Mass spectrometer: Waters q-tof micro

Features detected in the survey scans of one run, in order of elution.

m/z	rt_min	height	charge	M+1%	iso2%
193.196	7.62	5.7e3	1	13	-
386.379	7.62	5.0e3	-	-	-
261.258	7.62	4.0e3	1	26	-
125.133	7.62	2.1e3	-	-	-
241.197	7.62	2.0e3	-	-	-
105.070	7.62	1.5e3	-	-	-
273.258	7.62	1.0e4	1	20	-
229.196	7.62	9.9e3	1	19	-
205.195	7.62	7.6e3	1	18	-
121.102	7.62	6.9e3	1	14	-
95.086	7.62	6.2e3	-	-	-
245.226	7.62	5.2e3	1	15	-
313.289	7.62	4.8e3	1	33	-
285.258	7.62	3.7e3	1	27	-
369.560	7.62	3.5e3	-	-	-
151.148	7.62	3.4e3	-	-	-
271.242	7.62	3.3e3	-	-	-
111.117	7.62	3.3e3	1	11	-
207.211	7.62	3.2e3	-	-	-
97.101	7.62	2.9e3	-	-	-
235.242	7.62	2.6e3	-	-	-
569.531	7.62	2.3e3	-	-	-
221.226	7.62	2.3e3	-	-	-
119.086	7.62	2.2e3	-	-	-
1176.007	7.62	1.8e3	1	90	42
230.196	7.62	1.7e3	-	-	-
69.069	7.62	1.5e3	-	-	-
159.117	7.62	1.4e3	-	-	-
109.101	7.62	7.2e3	1	15	-
123.117	7.62	5.9e3	1	11	-
369.663	7.62	5.7e3	-	-	-
165.164	7.62	5.7e3	-	-	-
201.164	7.62	5.0e3	1	20	-
133.101	7.62	3.8e3	1	13	-
107.086	7.62	2.2e3	-	-	-
187.149	7.62	1.7e3	-	-	-
93.070	7.62	1.6e3	-	-	-
241.193	7.62	1.5e3	-	-	-
876.712	7.62	1.5e3	-	-	-
247.242	7.63	9.5e3	1	19	-
217.195	7.63	9.2e3	1	20	-
163.149	7.63	8.3e3	1	20	-
81.070	7.63	3.1e3	-	-	-
176.161	7.63	1.3e3	-	-	-
83.085	7.63	1.9e3	-	-	-
901.716	7.64	1.7e3	-	-	-
719.572	7.64	3.2e3	1	73	-
939.889	7.64	2.4e3	-	-	-
714.619	7.65	6.6e3	1	55	12
664.458	7.65	4.8e3	-	-	-
974.820	7.66	1.8e3	-	-	-
930.791	7.66	6.5e3	1	63	21
901.727	7.66	2.6e3	-	-	-
953.738	7.67	1.5e3	-	-	-
663.455	7.67	9.5e3	-	-	-
857.782	7.67	1.5e3	-	-	-
721.508	7.67	1.4e3	-	-	-
858.763	7.68	2.3e3	-	-	-
882.789	7.68	1.3e3	-	-	-
856.777	7.68	2.3e3	-	-	-
752.724	7.68	1.6e3	1	53	-
575.503	7.69	4.2e3	-	-	-
726.698	7.69	2.4e3	1	44	-
911.783	7.69	1.4e3	-	-	-
863.786	7.69	1.4e3	-	-	-
731.652	7.69	1.4e3	-	-	-
861.766	7.70	8.2e3	1	64	22
1034.850	7.70	1.5e3	-	-	-
843.673	7.70	1.9e3	-	-	-
975.811	7.70	1.4e3	1	67	-
549.490	7.70	1.7e3	-	-	-
823.752	7.71	6.9e3	1	21	-
972.804	7.71	1.9e3	-	-	-
1023.875	7.71	1.3e3	-	-	-
835.750	7.71	7.0e3	1	63	22
815.654	7.71	6.4e3	1	51	22
577.518	7.71	2.2e3	1	33	-
1112.903	7.71	2.1e3	1	79	-
1156.093	7.71	2.0e3	-	-	-
773.663	7.72	1.1e4	1	46	16
576.506	7.72	1.8e3	-	-	-
972.817	7.72	2.3e3	-	-	-
1000.836	7.72	1.9e3	-	-	-
789.635	7.72	3.6e3	1	53	29
1086.877	7.72	2.8e3	-	-	-
809.733	7.72	2.7e3	-	-	-
603.533	7.72	2.7e3	1	41	-
858.748	7.72	1.6e3	-	-	-
669.558	7.73	2.1e3	-	-	-
601.519	7.73	1.8e3	-	-	-
996.836	7.73	4.9e3	1	60	31
664.600	7.73	1.8e3	1	50	-
326.378	7.73	1.4e3	-	-	-
867.683	7.73	9.1e3	1	61	32
887.781	7.73	8.9e3	1	58	38
974.817	7.73	5.4e3	1	81	-
863.774	7.73	2.2e3	1	20	-
1087.878	7.73	1.6e3	-	-	-
979.772	7.74	2.2e3	-	-	-
876.783	7.74	2.0e3	-	-	-
670.562	7.74	1.6e3	-	-	-
841.668	7.74	7.8e3	1	62	-
970.819	7.74	7.0e3	1	64	-
383.366	7.74	2.0e3	-	-	-
876.791	7.74	2.0e3	-	-	-
828.712	7.74	1.3e3	-	-	-
910.788	7.75	3.7e3	1	75	36
911.785	7.75	2.8e3	1	49	-
997.822	7.75	2.3e3	-	-	-
879.756	7.75	2.3e3	1	31	-
915.740	7.75	1.4e3	1	56	-
927.828	7.75	1.4e3	-	-	-
549.486	7.75	1.4e3	-	-	-
708.508	7.75	1.8e3	-	-	-
936.805	7.75	1.6e3	-	-	-
989.825	7.76	2.9e3	1	94	-
953.757	7.76	8.4e3	1	68	-
969.730	7.76	5.2e3	1	65	35
816.655	7.76	1.7e3	-	-	-
914.801	7.76	4.2e3	1	32	-
884.775	7.76	4.2e3	1	43	19
977.833	7.76	2.2e3	-	-	-
943.715	7.78	8.8e3	1	71	-
963.812	7.78	7.8e3	1	54	-
894.703	7.78	6.0e3	-	-	-
940.809	7.78	3.3e3	-	-	-
869.679	7.78	1.8e3	-	-	-
968.837	7.78	1.4e3	1	76	-
901.724	7.79	6.6e3	1	76	-
917.702	7.79	4.4e3	1	65	-
827.707	7.79	1.7e3	-	-	-
942.821	7.79	4.2e3	1	54	39
937.798	7.79	3.6e3	1	57	-
853.707	7.79	1.6e3	-	-	-
783.737	7.79	1.4e3	-	-	-
850.767	7.79	1.3e3	-	-	-
783.717	7.80	2.2e3	-	-	-
757.666	7.80	2.1e3	1	47	27
788.683	7.80	1.3e3	-	-	-
721.587	7.80	3.0e3	1	49	15
371.364	7.80	2.5e3	1	23	-
752.710	7.80	1.6e3	-	-	-
737.557	7.80	1.6e3	-	-	-
716.633	7.81	3.7e3	1	55	28
575.499	7.81	1.5e3	-	-	-
941.805	7.81	1.5e3	-	-	-
695.574	7.82	6.4e3	1	54	14
690.618	7.82	5.0e3	1	53	-
865.726	7.82	4.1e3	1	66	-
940.813	7.82	3.9e3	-	-	-
731.652	7.82	1.9e3	-	-	-
1036.868	7.83	7.1e3	1	79	31
711.545	7.83	3.5e3	1	53	-
893.700	7.83	8.6e3	-	-	-
839.710	7.83	6.2e3	-	-	-
862.777	7.83	4.0e3	-	-	-
956.783	7.83	4.0e3	-	-	-
876.778	7.83	2.1e3	-	-	-
878.726	7.84	6.2e3	-	-	-
881.700	7.84	3.6e3	1	56	-
916.804	7.84	1.8e3	1	52	-
973.733	7.84	1.8e3	-	-	-
978.855	7.84	1.7e3	-	-	-
722.509	7.84	1.6e3	-	-	-
915.811	7.84	1.6e3	-	-	-
855.685	7.84	4.8e3	-	-	-
928.825	7.84	1.7e3	-	-	-
813.692	7.85	3.7e3	1	59	15
840.713	7.85	3.5e3	-	-	-
102.128	7.85	3.1e3	-	-	-
975.808	7.85	1.3e3	-	-	-
808.739	7.85	1.0e4	1	64	23
955.774	7.85	8.1e3	1	66	28
829.670	7.85	3.1e3	1	54	-
907.715	7.85	2.5e3	-	-	-
973.762	7.85	1.6e3	-	-	-
186.222	7.85	1.4e3	-	-	-
971.747	7.85	8.4e3	-	-	-
992.846	7.85	2.4e3	1	57	-
991.843	7.86	3.6e3	1	70	38
1062.880	7.86	2.9e3	-	-	-
1061.861	7.86	1.5e3	-	-	-
886.784	7.86	5.7e3	-	-	-
782.722	7.86	5.5e3	1	61	24
885.737	7.86	1.9e3	-	-	-
803.653	7.86	1.4e3	1	71	-
892.742	7.86	1.4e3	-	-	-
860.770	7.86	1.0e4	-	-	-
787.680	7.86	2.1e3	1	58	-
977.818	7.86	2.0e3	-	-	-
972.750	7.87	4.8e3	1	41	21
902.801	7.87	2.0e3	-	-	-
1006.813	7.87	4.0e3	1	78	-
783.729	7.87	2.7e3	1	49	-
881.778	7.87	1.8e3	-	-	-
841.665	7.87	1.4e3	-	-	-
1032.835	7.87	2.7e3	1	71	-
742.653	7.87	1.8e3	-	-	-
997.756	7.87	1.6e3	1	78	-
952.826	7.88	8.8e3	1	47	-
901.705	7.88	1.4e3	-	-	-
965.829	7.88	9.3e3	1	68	37
868.673	7.88	1.9e3	-	-	-
885.723	7.89	1.3e3	-	-	-
954.834	7.89	2.7e3	-	-	-
708.504	7.89	1.7e3	-	-	-
977.835	7.90	3.9e3	-	-	-
880.768	7.90	2.6e3	-	-	-
917.749	7.90	1.4e3	-	-	-
891.743	7.90	2.5e3	1	73	-
833.781	7.91	1.5e3	-	-	-
186.223	7.91	1.4e3	-	-	-
722.502	7.91	1.3e3	-	-	-
837.738	7.91	1.6e3	-	-	-
806.758	7.92	4.4e3	1	54	-
928.821	7.92	2.8e3	-	-	-
811.714	7.92	2.3e3	1	55	-
716.636	7.92	1.6e3	-	-	-
737.558	7.92	1.5e3	-	-	-
938.810	7.92	1.5e3	-	-	-
1077.925	7.92	1.4e3	1	85	-
878.728	7.92	6.5e3	-	-	-
894.705	7.92	5.3e3	-	-	-
780.743	7.92	3.3e3	1	58	-
827.698	7.92	2.1e3	-	-	-
981.789	7.92	1.9e3	1	91	-
1003.851	7.92	1.7e3	1	68	-
913.798	7.92	7.1e3	1	64	-
858.790	7.92	2.0e3	1	52	-
785.701	7.92	1.9e3	1	68	-
891.728	7.92	1.5e3	1	32	-
832.774	7.93	2.2e3	-	-	-
1077.948	7.93	1.4e3	-	-	-
958.820	7.93	7.4e3	1	74	31
1002.845	7.93	2.3e3	-	-	-
797.738	7.96	2.2e3	-	-	-
1051.911	7.96	2.5e3	-	-	-
955.763	7.96	2.1e3	-	-	-
918.799	7.96	1.6e3	-	-	-
603.533	7.97	1.9e3	-	-	-
578.521	7.97	1.4e3	-	-	-
904.824	7.97	5.9e3	1	33	-
882.782	7.97	4.9e3	1	41	26
856.749	7.97	4.0e3	-	-	-
918.822	7.97	1.9e3	-	-	-
830.738	7.97	1.5e3	-	-	-
964.815	7.97	1.3e3	-	-	-
923.760	7.97	1.3e3	-	-	-
912.802	7.98	5.7e3	-	-	-
575.503	7.98	2.7e3	1	45	-
923.725	7.98	1.9e3	-	-	-
888.772	7.98	1.4e3	-	-	-
872.701	7.98	2.6e3	1	50	-
905.851	7.98	1.9e3	-	-	-
1025.876	7.98	1.8e3	-	-	-
549.485	7.99	4.3e3	1	28	-
967.858	7.99	1.7e3	-	-	-
964.835	7.99	1.4e3	-	-	-
577.517	7.99	3.2e3	-	-	-
958.830	7.99	1.7e3	-	-	-
852.790	7.99	5.2e3	-	-	-
551.503	7.99	2.5e3	1	34	-
523.475	7.99	2.4e3	1	35	-
882.737	7.99	1.5e3	-	-	-
857.768	7.99	1.5e3	1	53	-
917.817	8.00	4.8e3	-	-	-
943.823	8.00	2.9e3	-	-	-
940.815	8.00	1.9e3	-	-	-
938.820	8.00	3.7e3	-	-	-
666.617	8.00	3.4e3	1	37	16
1003.857	8.00	1.6e3	-	-	-
838.769	8.00	3.7e3	-	-	-
930.851	8.00	3.3e3	1	40	-
888.800	8.00	1.7e3	-	-	-
998.860	8.01	2.6e3	1	68	-
1024.871	8.01	1.9e3	-	-	-
817.669	8.01	6.6e3	1	53	27
998.848	8.01	2.5e3	-	-	-
856.738	8.01	2.2e3	-	-	-
898.719	8.01	1.8e3	-	-	-
839.773	8.01	1.4e3	-	-	-
976.833	8.02	4.8e3	-	-	-
898.709	8.02	1.6e3	-	-	-
933.774	8.02	2.4e3	-	-	-
872.704	8.03	2.0e3	1	29	-
981.785	8.03	1.6e3	-	-	-
969.845	8.03	1.7e3	-	-	-
692.634	8.03	4.0e3	1	47	-
996.863	8.03	1.3e3	1	53	-
326.377	8.04	1.5e3	-	-	-
992.844	8.04	1.4e3	-	-	-
972.748	8.04	1.8e3	-	-	-
882.777	8.04	1.7e3	-	-	-
941.828	8.04	1.0e4	1	70	-
955.764	8.04	4.1e3	1	81	-
913.793	8.04	1.9e3	-	-	-
991.837	8.05	2.0e3	-	-	-
970.857	8.05	4.0e3	1	51	23
929.755	8.06	4.6e3	1	66	-
949.743	8.06	2.6e3	-	-	-
664.449	8.06	1.9e3	-	-	-
708.509	8.06	1.6e3	-	-	-
924.801	8.06	1.1e4	1	61	-
945.733	8.06	3.5e3	1	67	-
965.833	8.06	2.2e3	1	61	-
946.724	8.07	1.7e3	-	-	-
739.583	8.07	1.7e3	1	75	-
1064.908	8.07	1.5e3	-	-	-
186.223	8.07	1.4e3	-	-	-
957.789	8.07	9.5e3	1	68	32
718.650	8.07	5.1e3	1	40	-
993.859	8.07	4.3e3	1	71	-
911.739	8.07	1.9e3	-	-	-
723.607	8.07	1.8e3	1	67	-
976.822	8.07	1.8e3	-	-	-
806.763	8.08	1.8e3	-	-	-
980.858	8.08	3.2e3	-	-	-
934.807	8.08	1.6e3	-	-	-
967.845	8.09	8.0e3	1	82	29
785.700	8.09	2.1e3	1	44	-
780.737	8.09	1.9e3	1	71	37
999.767	8.09	1.5e3	1	98	-
780.748	8.09	2.9e3	-	-	-
950.750	8.09	1.7e3	-	-	-
722.511	8.09	1.7e3	1	59	-
801.682	8.09	1.5e3	1	71	-
984.831	8.09	1.3e3	-	-	-
909.732	8.09	5.3e3	1	58	-
955.846	8.09	5.0e3	-	-	-
919.766	8.09	1.7e3	-	-	-
981.865	8.09	1.6e3	-	-	-
760.681	8.09	1.4e3	-	-	-
722.507	8.10	1.4e3	-	-	-
893.759	8.10	6.7e3	1	65	32
481.461	8.10	3.5e3	1	38	-
842.739	8.10	2.4e3	-	-	-
999.776	8.10	2.3e3	-	-	-
883.717	8.10	9.6e3	1	52	25
759.682	8.10	2.3e3	-	-	-
865.793	8.10	2.3e3	-	-	-
754.729	8.10	1.7e3	-	-	-
823.749	8.11	1.6e3	-	-	-
775.650	8.11	1.4e3	-	-	-
978.849	8.12	6.3e3	1	79	-
983.816	8.12	2.9e3	1	65	-
981.854	8.12	1.8e3	1	40	-
1064.898	8.12	1.5e3	-	-	-
744.664	8.12	1.4e3	-	-	-
936.753	8.12	1.3e3	-	-	-
841.728	8.13	9.1e3	1	63	23
857.702	8.13	7.2e3	1	57	29
913.761	8.13	3.8e3	-	-	-
929.728	8.13	2.3e3	1	79	-
936.828	8.13	1.6e3	-	-	-
854.736	8.13	1.5e3	-	-	-
995.867	8.13	1.4e3	-	-	-
1000.792	8.13	1.3e3	-	-	-
973.763	8.13	8.0e3	1	65	39
909.807	8.13	5.0e3	1	48	-
1005.870	8.14	1.6e3	-	-	-
920.773	8.14	1.3e3	-	-	-
810.755	8.14	1.0e4	1	67	22
916.821	8.14	3.5e3	-	-	-
815.712	8.14	3.8e3	1	68	16
930.764	8.14	1.5e3	-	-	-
914.757	8.14	1.5e3	-	-	-
949.837	8.14	1.3e3	-	-	-
908.805	8.15	6.6e3	-	-	-
831.683	8.15	3.0e3	1	60	-
887.746	8.15	3.5e3	-	-	-
849.782	8.15	2.4e3	-	-	-
708.511	8.15	1.5e3	-	-	-
923.824	8.15	1.7e3	1	72	-
936.754	8.15	1.6e3	-	-	-
1004.866	8.15	1.6e3	-	-	-
903.720	8.16	3.0e3	1	52	-
924.735	8.16	2.2e3	-	-	-
883.809	8.16	2.3e3	-	-	-
961.764	8.16	1.7e3	-	-	-
891.800	8.16	1.6e3	-	-	-
882.789	8.17	6.3e3	1	49	-
888.741	8.17	1.6e3	-	-	-
940.831	8.17	3.9e3	-	-	-
919.773	8.17	2.7e3	1	65	-
856.721	8.17	1.6e3	-	-	-
981.859	8.17	1.6e3	-	-	-
941.837	8.18	5.6e3	-	-	-
860.807	8.18	2.1e3	1	54	-
834.791	8.18	6.0e3	1	72	-
884.805	8.18	3.5e3	-	-	-
721.507	8.18	3.4e3	-	-	-
839.750	8.18	3.2e3	1	46	-
288.921	8.18	1.4e3	-	-	-
914.819	8.18	6.5e3	-	-	-
813.732	8.18	3.8e3	1	45	22
935.741	8.18	2.7e3	-	-	-
986.850	8.18	1.7e3	-	-	-
1038.875	8.18	1.4e3	-	-	-
829.709	8.19	1.7e3	1	59	-
535.509	8.19	1.4e3	-	-	-
